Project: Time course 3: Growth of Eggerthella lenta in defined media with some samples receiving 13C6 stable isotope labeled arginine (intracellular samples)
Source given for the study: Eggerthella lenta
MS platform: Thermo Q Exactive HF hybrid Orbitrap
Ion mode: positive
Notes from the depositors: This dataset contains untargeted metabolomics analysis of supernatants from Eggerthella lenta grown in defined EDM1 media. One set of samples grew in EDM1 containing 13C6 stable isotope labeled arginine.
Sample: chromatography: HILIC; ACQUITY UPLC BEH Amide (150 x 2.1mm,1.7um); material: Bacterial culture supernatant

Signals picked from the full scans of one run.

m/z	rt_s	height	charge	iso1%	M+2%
183.0012	207	5.0e4	-	-	-
214.1461	208	2.6e5	1	12	-
96.9610	208	1.1e5	-	-	-
300.2018	208	3.0e4	-	-	-
214.9773	209	8.1e4	-	-	-
213.2074	209	7.9e4	-	-	-
210.1849	209	4.0e4	-	-	-
213.9746	209	3.8e4	-	-	-
110.5218	209	3.8e4	-	-	-
214.9720	210	1.3e5	-	-	-
118.0686	210	6.1e4	-	-	-
196.1592	210	2.6e5	-	-	-
182.9755	210	1.9e5	-	-	-
99.0138	210	6.3e4	-	-	-
196.1523	210	5.9e4	-	-	-
148.0983	210	4.3e4	-	-	-
182.9700	210	4.3e4	-	-	-
198.2362	210	3.5e4	-	-	-
89.0710	210	3.2e4	-	-	-
103.1311	211	4.6e4	-	-	-
105.0700	211	4.3e4	-	-	-
217.0979	212	5.8e4	-	-	-
141.9273	212	5.6e4	-	-	-
65.0262	212	3.1e4	-	-	-
302.9160	212	2.9e4	-	-	-
195.9936	212	3.3e4	-	-	-
196.1207	213	6.3e4	-	-	-
99.9691	213	4.1e4	-	-	-
93.0403	213	3.3e4	-	-	-
74.0993	213	9.4e4	-	-	-
228.0081	213	4.3e4	-	-	-
198.1336	213	3.7e4	-	-	-
183.6839	213	2.8e4	-	-	-
101.0710	213	2.6e4	-	-	-
144.9889	214	7.0e4	-	-	-
214.0597	214	5.4e4	-	-	-
244.8667	214	4.1e4	-	-	-
176.1437	214	3.8e4	-	-	-
197.9800	214	3.4e4	-	-	-
482.4056	214	2.7e4	-	-	-
158.0812	214	2.7e4	-	-	-
214.1457	215	2.9e5	1	14	-
215.1042	215	1.1e5	-	-	-
141.9893	215	6.5e4	-	-	-
196.2219	215	6.4e4	-	-	-
432.8231	215	4.1e4	-	-	-
336.3113	215	4.1e4	-	-	-
99.0917	215	3.9e4	-	-	-
161.9735	215	3.0e4	-	-	-
73.0890	215	2.8e4	-	-	-
141.9666	215	1.3e5	-	-	-
200.1848	215	3.0e4	-	-	-
214.1189	216	6.9e4	-	-	-
214.1375	216	5.7e4	-	-	-
214.1295	216	5.7e4	-	-	-
140.9666	216	4.5e4	-	-	-
214.2049	216	4.2e4	-	-	-
363.7897	216	4.0e4	-	-	-
196.9440	216	2.9e4	-	-	-
198.1769	216	2.7e5	-	-	-
182.9755	216	1.5e5	-	-	-
214.0602	216	1.1e5	-	-	-
144.9756	216	7.2e4	-	-	-
198.1597	216	3.4e4	-	-	-
542.7000	216	3.1e4	-	-	-
424.3633	216	2.8e4	-	-	-
91.0503	217	8.0e4	-	-	-
78.0420	217	4.6e4	-	-	-
90.5071	217	3.1e4	-	-	-
188.1068	217	3.0e4	-	-	-
213.2124	218	1.2e5	-	-	-
200.0745	218	3.9e4	-	-	-
371.3159	218	3.1e4	-	-	-
118.0686	218	4.9e4	-	-	-
651.6802	218	3.2e4	-	-	-
337.1215	218	3.1e4	-	-	-
214.0565	219	5.2e4	-	-	-
99.0136	219	4.1e4	-	-	-
227.2196	219	3.7e4	-	-	-
217.0979	219	5.4e4	-	-	-
64.0160	219	3.6e4	-	-	-
168.9197	219	3.1e4	-	-	-
536.1654	219	2.9e4	-	-	-
196.1803	220	2.2e5	-	-	-
197.1680	220	1.0e5	-	-	-
214.1327	220	3.7e4	-	-	-
214.0350	220	2.2e5	-	-	-
214.1193	220	7.6e4	-	-	-
178.0354	220	4.9e4	-	-	-
214.0410	220	4.4e4	-	-	-
182.9414	220	4.3e4	-	-	-
98.0137	220	3.1e4	-	-	-
109.0225	220	2.6e4	-	-	-
214.0316	222	2.6e5	-	-	-
214.0637	222	1.3e5	-	-	-
87.0935	222	3.4e4	-	-	-
93.0404	222	2.9e4	-	-	-
183.0010	222	4.3e4	-	-	-
196.1559	223	9.6e4	-	-	-
214.0468	223	6.7e4	-	-	-
